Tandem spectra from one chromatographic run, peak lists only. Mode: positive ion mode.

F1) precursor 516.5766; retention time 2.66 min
-----
'116.068' '10'
'119.050' '11'
'121.066' '10'
'133.089' '14'
'135.122' '12'
'151.092' '8'
'155.073' '9'
'195.124' '10'
'199.095' '8'
'199.120' '9'
'221.155' '7'
'239.121' '8'
'249.112' '13'
'261.128' '9'
'262.139' '9'
'283.153' '7'
'301.017' '8'
'305.156' '9'
'307.085' '11'
'344.105' '10'
'349.180' '8'
'355.169' '10'
'357.069' '9'
'365.066' '8'
'383.091' '10'
'393.214' '21'
'412.662' '10'
'429.677' '12'
'437.887' '9'
'448.666' '10'
'455.150' '9'
'455.260' '11'
'499.275' '100'
'500.278' '29'
'500.316' '8'
'501.282' '8'
-----

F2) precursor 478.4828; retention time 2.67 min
-----
'111.985' '54'
'115.037' '50'
'132.066' '60'
'137.061' '93'
'150.075' '100'
'151.031' '46'
'201.127' '43'
'202.062' '51'
'210.013' '42'
'220.073' '49'
'222.067' '46'
'240.119' '43'
'243.014' '75'
'247.826' '47'
'257.073' '50'
'257.112' '45'
'263.138' '45'
'265.082' '43'
'271.096' '44'
'277.088' '44'
'277.124' '59'
'286.099' '43'
'295.108' '73'
'297.106' '46'
'315.116' '83'
'315.146' '55'
'322.112' '49'
'327.065' '42'
'343.120' '42'
'355.094' '45'
'358.089' '60'
'416.166' '50'
'442.261' '51'
'451.182' '44'
'458.246' '50'
'462.224' '57'
-----

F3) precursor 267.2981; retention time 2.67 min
-----
'98.972' '43'
'120.079' '64'
'125.061' '73'
'130.998' '51'
'140.969' '69'
'146.017' '66'
'168.990' '47'
'169.946' '26'
'177.008' '47'
'205.083' '46'
'207.025' '65'
'207.077' '8'
'209.118' '49'
'220.951' '31'
'221.031' '53'
'223.118' '26'
'229.220' '62'
'231.106' '62'
'251.145' '66'
'253.110' '84'
'265.104' '100'
'265.147' '65'
-----

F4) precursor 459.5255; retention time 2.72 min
-----
'96.057' '38'
'133.085' '100'
'133.101' '70'
'157.052' '78'
'177.109' '46'
'214.131' '53'
'217.084' '66'
'235.052' '38'
'235.116' '53'
'238.051' '43'
'245.077' '47'
'247.134' '38'
'255.086' '39'
'265.162' '42'
'273.075' '37'
'280.057' '49'
'283.155' '58'
'290.098' '51'
'292.080' '65'
'294.169' '47'
'308.118' '38'
'312.703' '49'
'329.181' '46'
'337.072' '40'
'340.005' '65'
'346.178' '53'
'349.176' '40'
'351.694' '65'
'353.989' '70'
'373.085' '48'
'381.091' '43'
'401.119' '38'
'413.147' '62'
'415.256' '35'
'418.194' '58'
'432.333' '32'
-----

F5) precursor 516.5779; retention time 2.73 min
-----
'111.043' '6'
'173.084' '7'
'175.094' '5'
'177.113' '14'
'195.115' '9'
'217.108' '5'
'235.977' '6'
'251.088' '5'
'259.096' '6'
'261.130' '9'
'267.126' '5'
'268.161' '7'
'271.116' '21'
'277.160' '7'
'287.145' '8'
'299.138' '5'
'305.151' '11'
'306.182' '6'
'313.875' '7'
'324.171' '8'
'341.080' '5'
'343.090' '7'
'349.185' '12'
'375.129' '6'
'411.220' '8'
'432.655' '5'
'437.233' '6'
'439.165' '6'
'455.249' '10'
'468.154' '7'
'499.155' '6'
'499.202' '5'
'499.275' '100'
'499.425' '6'
'500.275' '33'
'501.285' '6'
-----

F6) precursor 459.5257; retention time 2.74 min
-----
'81.871' '34'
'131.070' '50'
'133.084' '100'
'139.078' '32'
'150.030' '29'
'156.979' '36'
'166.059' '24'
'170.990' '30'
'173.054' '35'
'174.037' '40'
'177.112' '36'
'178.108' '24'
'217.020' '40'
'228.025' '34'
'245.114' '34'
'251.126' '45'
'257.137' '42'
'276.171' '44'
'277.210' '31'
'278.082' '38'
'283.165' '33'
'287.072' '29'
'289.075' '51'
'290.070' '36'
'295.224' '28'
'309.131' '41'
'309.190' '48'
'311.195' '26'
'323.662' '48'
'332.177' '35'
'344.078' '35'
'366.927' '30'
'397.092' '30'
'403.084' '39'
'415.265' '46'
'427.197' '34'
-----

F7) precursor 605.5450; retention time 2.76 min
-----
'112.851' '51'
'132.086' '67'
'191.036' '62'
'231.978' '100'
'247.053' '54'
'250.111' '67'
'257.127' '62'
'267.120' '60'
'267.155' '60'
'273.078' '60'
'279.081' '71'
'282.044' '49'
'307.153' '51'
'310.108' '62'
'337.032' '71'
'341.194' '51'
'347.108' '51'
'347.156' '62'
'355.127' '52'
'366.149' '65'
'369.179' '57'
'393.058' '52'
'405.959' '71'
'415.086' '71'
'415.196' '65'
'451.180' '70'
'452.246' '59'
'455.030' '60'
'461.167' '73'
'461.688' '68'
'480.055' '60'
'591.616' '56'
'592.830' '56'
'602.207' '57'
'602.704' '63'
'603.194' '86'
-----

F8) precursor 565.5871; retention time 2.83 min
-----
'135.078' '25'
'149.006' '19'
'201.093' '18'
'210.077' '18'
'219.100' '45'
'241.147' '22'
'268.159' '19'
'274.056' '22'
'283.152' '38'
'285.074' '26'
'290.044' '27'
'324.175' '33'
'331.217' '19'
'349.701' '22'
'351.139' '19'
'352.101' '24'
'365.085' '26'
'369.038' '22'
'384.069' '21'
'384.826' '23'
'397.069' '21'
'411.104' '20'
'444.100' '22'
'453.182' '28'
'463.114' '21'
'464.550' '27'
'496.158' '20'
'501.121' '21'
'503.313' '30'
'504.307' '19'
'514.307' '19'
'536.457' '32'
'545.315' '44'
'562.246' '25'
'562.335' '19'
'563.144' '100'
-----

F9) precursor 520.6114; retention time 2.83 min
-----
'133.087' '26'
'141.070' '10'
'159.083' '10'
'159.116' '9'
'177.110' '20'
'177.159' '10'
'178.114' '9'
'181.050' '9'
'185.064' '8'
'189.090' '9'
'213.110' '10'
'219.068' '8'
'219.101' '28'
'221.105' '12'
'221.136' '16'
'222.138' '9'
'237.116' '9'
'239.083' '14'
'240.082' '8'
'261.167' '9'
'265.164' '17'
'267.156' '9'
'293.103' '9'
'303.040' '10'
'320.108' '14'
'378.350' '10'
'415.248' '9'
'416.254' '10'
'420.651' '9'
'459.309' '9'
'479.991' '14'
'485.293' '9'
'486.279' '9'
'494.126' '9'
'503.303' '100'
'504.308' '33'
-----

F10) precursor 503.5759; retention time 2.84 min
-----
'79.059' '20'
'113.103' '25'
'117.022' '18'
'119.920' '24'
'123.047' '19'
'131.070' '24'
'133.086' '100'
'143.108' '30'
'177.111' '54'
'178.122' '28'
'194.112' '20'
'211.035' '18'
'219.124' '23'
'237.083' '20'
'239.087' '23'
'243.144' '27'
'246.988' '20'
'250.997' '18'
'265.166' '25'
'266.162' '24'
'276.158' '19'
'285.122' '23'
'345.764' '20'
'353.217' '19'
'365.214' '25'
'371.222' '43'
'372.214' '25'
'373.116' '28'
'382.087' '30'
'383.196' '23'
'386.733' '19'
'397.235' '19'
'398.251' '21'
'409.226' '20'
'429.665' '23'
'483.139' '21'
-----

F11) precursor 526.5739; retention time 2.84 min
-----
'92.994' '24'
'121.025' '25'
'125.059' '40'
'146.072' '24'
'151.038' '25'
'158.078' '29'
'159.078' '24'
'169.050' '24'
'181.047' '100'
'182.051' '36'
'183.066' '22'
'184.069' '21'
'185.082' '47'
'185.229' '24'
'186.064' '23'
'188.094' '22'
'199.073' '25'
'201.085' '22'
'219.108' '39'
'272.093' '20'
'293.139' '31'
'297.008' '25'
'300.151' '21'
'307.137' '39'
'308.170' '23'
'313.087' '23'
'323.155' '24'
'325.088' '21'
'325.208' '23'
'343.106' '22'
'365.100' '21'
'407.131' '23'
'459.102' '26'
'488.221' '22'
'490.202' '25'
'525.072' '20'
-----

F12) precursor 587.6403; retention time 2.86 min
-----
'111.045' '36'
'117.089' '38'
'133.084' '100'
'161.082' '35'
'167.071' '34'
'194.079' '28'
'196.186' '29'
'199.094' '53'
'200.099' '28'
'221.150' '31'
'239.087' '28'
'239.145' '32'
'255.077' '32'
'261.134' '32'
'262.129' '28'
'280.970' '28'
'293.092' '38'
'305.162' '50'
'306.164' '32'
'309.184' '32'
'328.204' '28'
'349.179' '33'
'350.193' '31'
'351.713' '34'
'355.173' '30'
'371.109' '28'
'373.132' '30'
'390.105' '34'
'393.218' '28'
'394.203' '30'
'419.229' '30'
'467.664' '29'
'500.270' '33'
'523.185' '31'
'543.302' '42'
'544.303' '60'
-----

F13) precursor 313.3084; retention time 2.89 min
-----
'133.083' '35'
'133.099' '32'
'144.078' '45'
'161.062' '35'
'169.049' '31'
'182.066' '31'
'183.074' '35'
'187.095' '40'
'189.039' '32'
'191.066' '44'
'196.102' '50'
'197.109' '39'
'223.085' '31'
'230.127' '37'
'233.067' '45'
'240.066' '33'
'242.130' '44'
'251.114' '42'
'252.101' '50'
'252.133' '34'
'254.130' '34'
'257.153' '39'
'268.064' '36'
'273.163' '37'
'276.204' '42'
'279.138' '51'
'281.133' '31'
'294.171' '74'
'295.084' '31'
'295.148' '38'
'305.158' '100'
'307.147' '39'
'308.065' '37'
'311.142' '88'
'311.181' '32'
-----

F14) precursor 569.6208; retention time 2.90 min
-----
'133.030' '73'
'135.083' '58'
'139.158' '55'
'149.137' '72'
'161.082' '55'
'183.036' '66'
'199.078' '52'
'203.090' '52'
'218.097' '65'
'232.063' '55'
'233.085' '55'
'249.107' '56'
'260.803' '56'
'267.116' '49'
'270.994' '48'
'291.125' '55'
'313.093' '65'
'313.146' '51'
'317.950' '58'
'321.208' '89'
'323.150' '54'
'348.121' '68'
'350.020' '63'
'353.192' '56'
'353.300' '66'
'401.150' '65'
'406.163' '49'
'407.207' '66'
'411.111' '48'
'436.106' '49'
'482.115' '63'
'531.133' '49'
'550.336' '72'
'552.198' '49'
'566.299' '51'
'567.279' '100'
-----

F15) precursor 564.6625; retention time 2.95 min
-----
'104.138' '18'
'133.085' '19'
'134.087' '25'
'137.058' '18'
'154.113' '16'
'159.085' '16'
'164.986' '17'
'170.119' '18'
'172.076' '16'
'204.078' '23'
'219.120' '32'
'237.005' '18'
'240.072' '16'
'265.110' '18'
'266.122' '19'
'266.174' '17'
'287.048' '17'
'289.041' '16'
'297.213' '18'
'303.112' '18'
'307.115' '17'
'307.146' '35'
'339.183' '17'
'353.214' '16'
'360.086' '19'
'411.054' '18'
'434.855' '20'
'435.167' '16'
'478.125' '17'
'503.301' '26'
'511.655' '18'
'523.657' '17'
'529.330' '17'
'547.333' '100'
'548.333' '19'
'549.359' '34'
-----

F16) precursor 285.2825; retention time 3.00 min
-----
'113.130' '81'
'123.042' '63'
'173.135' '53'
'175.146' '91'
'191.110' '100'
'196.049' '60'
'205.122' '54'
'207.096' '61'
'207.902' '30'
'209.117' '70'
'229.108' '96'
'231.094' '82'
'245.816' '28'
'246.765' '30'
'251.081' '42'
'251.119' '56'
'257.261' '81'
'262.996' '70'
'267.119' '79'
'268.148' '35'
'283.152' '63'
-----

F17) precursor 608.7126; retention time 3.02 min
-----
'97.027' '10'
'133.080' '11'
'134.090' '12'
'177.110' '20'
'228.133' '10'
'257.047' '12'
'267.160' '13'
'277.091' '11'
'301.061' '12'
'309.198' '15'
'313.192' '14'
'323.158' '10'
'327.162' '11'
'328.084' '11'
'337.010' '12'
'351.168' '11'
'351.220' '9'
'353.213' '12'
'365.198' '14'
'371.227' '10'
'385.380' '10'
'397.242' '10'
'427.053' '11'
'439.036' '10'
'440.137' '10'
'445.123' '11'
'461.146' '10'
'461.449' '11'
'486.564' '11'
'559.695' '13'
'570.095' '15'
'591.357' '100'
'592.363' '31'
'594.368' '12'
'604.560' '14'
'606.222' '21'
-----

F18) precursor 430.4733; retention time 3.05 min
-----
'99.045' '34'
'102.090' '33'
'115.037' '67'
'137.058' '34'
'150.030' '33'
'152.107' '45'
'159.063' '35'
'183.130' '30'
'203.107' '24'
'207.045' '35'
'207.125' '27'
'216.126' '100'
'217.126' '70'
'245.960' '33'
'246.019' '25'
'247.053' '25'
'249.037' '27'
'267.162' '26'
'275.190' '27'
'283.145' '27'
'291.098' '30'
'302.672' '33'
'303.195' '24'
'325.100' '26'
'327.173' '36'
'346.182' '25'
'362.208' '37'
'365.221' '28'
'376.263' '33'
'379.233' '26'
'390.219' '30'
'393.259' '34'
'400.677' '35'
'404.221' '26'
'411.232' '36'
'424.242' '33'
-----

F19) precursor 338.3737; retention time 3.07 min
-----
'111.045' '17'
'133.086' '25'
'137.065' '20'
'144.074' '17'
'166.090' '33'
'177.110' '26'
'195.109' '24'
'210.114' '30'
'219.119' '30'
'221.048' '18'
'236.136' '21'
'241.137' '20'
'250.950' '20'
'254.140' '16'
'264.162' '16'
'272.106' '22'
'275.068' '16'
'295.094' '23'
'307.182' '18'
'307.678' '16'
'318.692' '16'
'325.075' '17'
'327.168' '24'
'329.182' '100'
'329.684' '30'
'330.188' '16'
'336.146' '17'
'336.182' '18'
-----

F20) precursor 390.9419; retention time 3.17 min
-----
'99.042' '29'
'122.064' '21'
'133.087' '34'
'165.079' '19'
'167.065' '17'
'168.079' '17'
'177.108' '33'
'199.102' '19'
'211.096' '19'
'217.106' '29'
'219.106' '17'
'230.112' '33'
'241.133' '17'
'243.088' '17'
'243.124' '29'
'252.127' '31'
'263.147' '19'
'269.055' '17'
'286.170' '17'
'291.197' '18'
'296.153' '28'
'297.100' '17'
'305.156' '25'
'307.187' '24'
'327.133' '17'
'340.183' '17'
'347.157' '22'
'348.165' '27'
'349.180' '21'
'350.076' '21'
'359.181' '18'
'375.181' '17'
'382.218' '100'
'382.718' '47'
'383.224' '41'
'388.258' '18'
-----

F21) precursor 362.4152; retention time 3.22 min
-----
'137.057' '52'
'142.050' '52'
'147.045' '67'
'151.827' '51'
'155.095' '46'
'162.063' '40'
'165.096' '53'
'167.069' '54'
'167.145' '39'
'177.110' '100'
'189.042' '40'
'189.110' '52'
'195.119' '54'
'217.991' '54'
'221.042' '55'
'221.143' '82'
'241.734' '46'
'243.155' '67'
'253.129' '38'
'265.136' '70'
'272.112' '57'
'274.091' '43'
'285.144' '61'
'302.073' '44'
'318.194' '48'
'321.005' '43'
'327.219' '61'
'329.231' '49'
'344.145' '51'
'351.701' '48'
'353.214' '38'
'360.175' '78'
'360.677' '90'
-----

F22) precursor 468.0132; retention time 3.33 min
-----
'229.090' '14'
'241.134' '11'
'249.153' '14'
'252.120' '12'
'261.147' '11'
'274.150' '13'
'287.146' '13'
'296.147' '12'
'305.163' '27'
'318.166' '15'
'321.001' '11'
'331.162' '11'
'381.036' '14'
'437.239' '11'
'448.264' '12'
'456.767' '47'
'457.266' '22'
'457.777' '11'
'458.272' '13'
'459.248' '100'
'459.748' '36'
'460.251' '24'
'465.241' '12'
'465.292' '46'
'465.781' '27'
-----

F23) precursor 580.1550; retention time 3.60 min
-----
'141.825' '37'
'209.084' '39'
'250.949' '33'
'267.194' '37'
'308.998' '31'
'309.166' '31'
'327.684' '32'
'352.166' '44'
'385.110' '33'
'432.163' '33'
'438.228' '39'
'497.284' '35'
'517.289' '30'
'537.951' '40'
'557.325' '33'
'565.183' '33'
'568.847' '55'
'569.369' '36'
'569.867' '30'
'571.336' '64'
'571.843' '35'
'572.337' '35'
'574.040' '36'
'577.038' '32'
'577.365' '100'
'577.856' '89'
'578.372' '40'
-----

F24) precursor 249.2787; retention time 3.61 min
-----
'115.009' '57'
'121.062' '62'
'125.098' '67'
'127.043' '55'
'131.000' '100'
'131.045' '57'
'149.059' '42'
'155.140' '44'
'158.093' '41'
'158.962' '37'
'161.206' '32'
'191.072' '40'
'191.154' '19'
'193.962' '43'
'200.000' '44'
'211.093' '40'
'213.121' '24'
'219.091' '48'
'221.113' '55'
'226.193' '33'
'227.173' '51'
'229.065' '68'
'229.804' '36'
'230.046' '78'
'233.244' '41'
'234.028' '40'
'237.104' '47'
'247.087' '49'
'247.134' '35'
-----

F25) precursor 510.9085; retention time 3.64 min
-----
'133.086' '57'
'146.091' '61'
'150.062' '72'
'177.114' '100'
'233.991' '61'
'244.081' '84'
'250.137' '66'
'266.148' '70'
'271.059' '75'
'286.311' '66'
'299.124' '61'
'306.182' '64'
'327.227' '61'
'345.667' '64'
'348.035' '58'
'350.135' '71'
'363.227' '72'
'369.810' '62'
'399.172' '62'
'415.261' '74'
'422.824' '63'
'424.663' '61'
'435.105' '75'
'473.228' '70'
'475.310' '64'
'486.928' '62'
'491.382' '74'
'496.937' '68'
'503.604' '71'
'507.671' '70'
'507.757' '78'
'508.012' '80'
'508.945' '61'
'509.266' '85'
'509.302' '99'
'509.337' '76'
-----

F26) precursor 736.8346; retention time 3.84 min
-----
'107.083' '45'
'119.162' '39'
'133.083' '62'
'165.063' '38'
'173.086' '44'
'290.149' '40'
'309.184' '39'
'310.119' '40'
'319.150' '41'
'347.156' '38'
'354.135' '47'
'365.187' '40'
'375.189' '46'
'378.234' '36'
'396.216' '41'
'403.134' '36'
'433.248' '38'
'441.260' '40'
'461.180' '37'
'485.306' '39'
'487.250' '39'
'520.325' '40'
'528.729' '47'
'604.580' '45'
'604.873' '46'
'617.871' '38'
'626.189' '38'
'633.169' '36'
'652.556' '58'
'682.256' '39'
'701.331' '38'
'704.840' '40'
'733.482' '44'
'733.930' '44'
'734.437' '100'
'734.932' '41'
-----

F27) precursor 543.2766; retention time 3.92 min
-----
'95.052' '35'
'109.067' '38'
'133.082' '38'
'137.058' '37'
'144.078' '47'
'166.088' '38'
'175.097' '69'
'177.111' '56'
'193.110' '40'
'207.103' '40'
'213.788' '45'
'221.141' '63'
'222.133' '39'
'243.147' '42'
'257.811' '37'
'265.164' '54'
'301.843' '39'
'309.181' '40'
'330.204' '42'
'333.132' '40'
'344.219' '40'
'350.224' '57'
'385.130' '41'
'401.231' '45'
'419.224' '35'
'458.774' '37'
'484.290' '37'
'523.286' '68'
'529.879' '37'
'535.291' '40'
'536.283' '41'
'539.605' '36'
'540.995' '37'
'541.228' '38'
'541.341' '39'
'541.666' '100'
-----

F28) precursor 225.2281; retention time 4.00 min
-----
'98.958' '100'
'107.081' '71'
'120.094' '88'
'123.971' '63'
'125.093' '73'
'141.958' '98'
'153.093' '84'
'161.019' '54'
'167.144' '52'
'169.084' '68'
'171.114' '84'
'172.958' '84'
'174.059' '100'
'179.056' '71'
'186.953' '80'
'205.126' '36'
'207.129' '54'
'209.147' '89'
'219.139' '34'
'223.122' '84'
-----

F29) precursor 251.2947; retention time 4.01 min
-----
'82.101' '77'
'137.086' '16'
'148.977' '66'
'149.094' '67'
'158.079' '50'
'158.958' '75'
'169.079' '41'
'191.097' '61'
'205.118' '77'
'212.997' '78'
'230.128' '75'
'231.994' '48'
'233.112' '64'
'233.150' '58'
'249.144' '100'
'249.177' '50'
-----

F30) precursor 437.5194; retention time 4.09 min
-----
'118.092' '30'
'150.062' '36'
'155.066' '38'
'169.094' '33'
'177.110' '22'
'184.070' '21'
'187.076' '26'
'189.046' '26'
'195.090' '48'
'207.152' '43'
'221.135' '36'
'221.248' '37'
'223.069' '22'
'226.074' '32'
'229.136' '23'
'241.111' '29'
'259.886' '32'
'265.151' '35'
'271.228' '28'
'292.072' '23'
'308.004' '32'
'309.044' '33'
'312.040' '36'
'342.135' '32'
'375.212' '28'
'377.018' '23'
'385.835' '32'
'397.130' '26'
'403.276' '32'
'406.198' '33'
'417.147' '30'
'417.261' '26'
'435.182' '46'
'435.231' '100'
'435.271' '22'
-----

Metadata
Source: Homo sapiens
Acquired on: maXis
Preparation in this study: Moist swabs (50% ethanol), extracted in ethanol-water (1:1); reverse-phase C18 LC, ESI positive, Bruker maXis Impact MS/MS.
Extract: ethanol-water (1:1)
Clinical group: healthy
Method: electrospray ionization (positive), C18 reverse phase, maXis Impact
Material: skin swab
Title: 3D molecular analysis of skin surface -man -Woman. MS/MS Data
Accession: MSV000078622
